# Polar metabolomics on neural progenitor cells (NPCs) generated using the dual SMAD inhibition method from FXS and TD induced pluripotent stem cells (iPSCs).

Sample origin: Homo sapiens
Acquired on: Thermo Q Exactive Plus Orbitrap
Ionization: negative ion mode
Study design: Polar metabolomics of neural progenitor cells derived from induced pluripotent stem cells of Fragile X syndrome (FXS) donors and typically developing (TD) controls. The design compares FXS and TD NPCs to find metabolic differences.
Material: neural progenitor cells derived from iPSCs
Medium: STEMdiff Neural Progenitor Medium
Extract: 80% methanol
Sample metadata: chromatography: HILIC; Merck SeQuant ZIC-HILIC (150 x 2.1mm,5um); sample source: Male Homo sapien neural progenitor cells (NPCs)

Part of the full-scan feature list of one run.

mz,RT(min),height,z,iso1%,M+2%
72.992,6.36,3.7e5,-,-,-
141.066,6.36,3.7e5,-,-,-
149.082,6.36,3.7e5,-,-,-
125.071,6.36,3.6e5,-,-,-
156.041,6.36,3.6e5,-,-,-
126.030,6.36,3.5e5,-,-,-
96.019,6.36,3.5e5,-,-,-
239.068,6.36,3.3e5,-,-,-
167.057,6.36,3.3e5,-,-,-
174.041,6.36,3.2e5,-,-,-
234.099,6.36,3.2e5,-,-,-
85.003,6.36,3.2e5,-,-,-
137.071,6.36,3.1e5,-,-,-
231.100,6.36,3.1e5,-,-,-
197.083,6.36,3.1e5,-,-,-
197.057,6.36,3.0e5,-,-,-
151.070,6.36,3.0e5,-,-,-
215.104,6.36,2.9e5,-,-,-
194.056,6.36,2.9e5,-,-,-
112.003,6.36,2.9e5,-,-,-
72.008,6.36,2.9e5,-,-,-
207.052,6.36,2.9e5,-,-,-
192.088,6.36,2.9e5,-,-,-
152.082,6.36,2.8e5,-,-,-
215.057,6.36,2.8e5,-,-,-
188.046,6.36,2.8e5,-,-,-
174.030,6.36,2.8e5,-,-,-
154.025,6.36,2.8e5,-,-,-
167.045,6.36,2.7e5,-,-,-
153.066,6.36,2.6e5,-,-,-
280.095,6.36,2.6e5,-,-,-
281.116,6.36,2.6e5,-,-,-
166.025,6.36,2.6e5,-,-,-
219.052,6.36,2.6e5,-,-,-
181.072,6.36,2.5e5,-,-,-
119.048,6.36,2.5e5,-,-,-
256.084,6.36,2.5e5,-,-,-
85.039,6.36,2.5e5,-,-,-
153.041,6.36,2.4e5,-,-,-
176.093,6.36,2.4e5,-,-,-
201.041,6.36,2.4e5,-,-,-
143.045,6.36,2.4e5,-,-,-
160.087,6.36,2.4e5,-,-,-
181.051,6.36,2.4e5,-,-,-
242.068,6.36,2.3e5,-,-,-
273.111,6.36,2.2e5,-,-,-
142.061,6.36,2.2e5,-,-,-
248.079,6.36,2.2e5,-,-,-
235.083,6.36,2.1e5,-,-,-
209.067,6.36,2.1e5,-,-,-
271.132,6.36,2.1e5,-,-,-
238.073,6.36,2.1e5,-,-,-
126.066,6.36,2.0e5,-,-,-
221.104,6.36,2.0e5,-,-,-
263.105,6.36,1.9e5,-,-,-
312.122,6.36,1.8e5,-,-,-
223.083,6.36,1.8e5,-,-,-
236.094,6.36,1.6e5,-,-,-
71.012,6.36,1.5e5,-,-,-
228.100,6.36,1.5e5,-,-,-
74.992,6.39,2.2e5,-,-,-
152.995,6.41,5.5e5,-,-,-
294.994,6.41,2.8e5,-,-,-
255.132,6.41,1.4e5,-,-,-
162.959,6.43,3.2e5,-,-,-
73.028,6.43,2.1e5,-,-,-
228.932,6.46,1.6e5,-,-,-
141.020,6.48,2.3e5,-,-,-
143.070,6.48,1.5e5,-,-,-
117.020,6.51,6.9e5,-,-,-
360.088,6.51,3.2e5,1,15,-
121.059,6.51,2.5e5,-,-,-
186.041,6.51,2.3e5,-,-,-
199.170,6.51,2.3e5,-,-,-
195.067,6.51,1.9e5,-,-,-
131.060,6.51,1.8e5,-,-,-
181.051,6.51,1.7e5,-,-,-
304.067,6.51,1.5e5,-,-,-
282.085,6.53,8.9e5,-,-,-
192.041,6.53,2.1e5,-,-,-
178.081,6.53,1.6e5,-,-,-
208.062,6.53,1.5e5,-,-,-
76.969,6.58,1.3e6,-,-,-
182.963,6.58,1.5e5,-,-,-
317.099,6.60,5.3e5,1,17,-
154.047,6.60,1.7e5,-,-,-
251.101,6.60,4.2e5,-,-,-
140.985,6.62,3.4e5,-,-,-
311.169,6.62,3.1e5,-,-,-
172.046,6.62,2.3e5,-,-,-
288.022,6.62,2.0e5,-,-,-
124.047,6.62,1.8e5,-,-,-
269.099,6.63,1.6e5,-,-,-
117.019,6.65,6.4e5,-,-,-
254.015,6.65,2.4e5,-,-,-
103.998,6.67,1.7e5,-,-,-
76.969,6.69,1.2e6,-,-,-
265.148,6.69,4.2e5,-,-,-
96.976,6.69,3.4e5,-,-,-
317.112,6.69,2.5e5,1,10,-
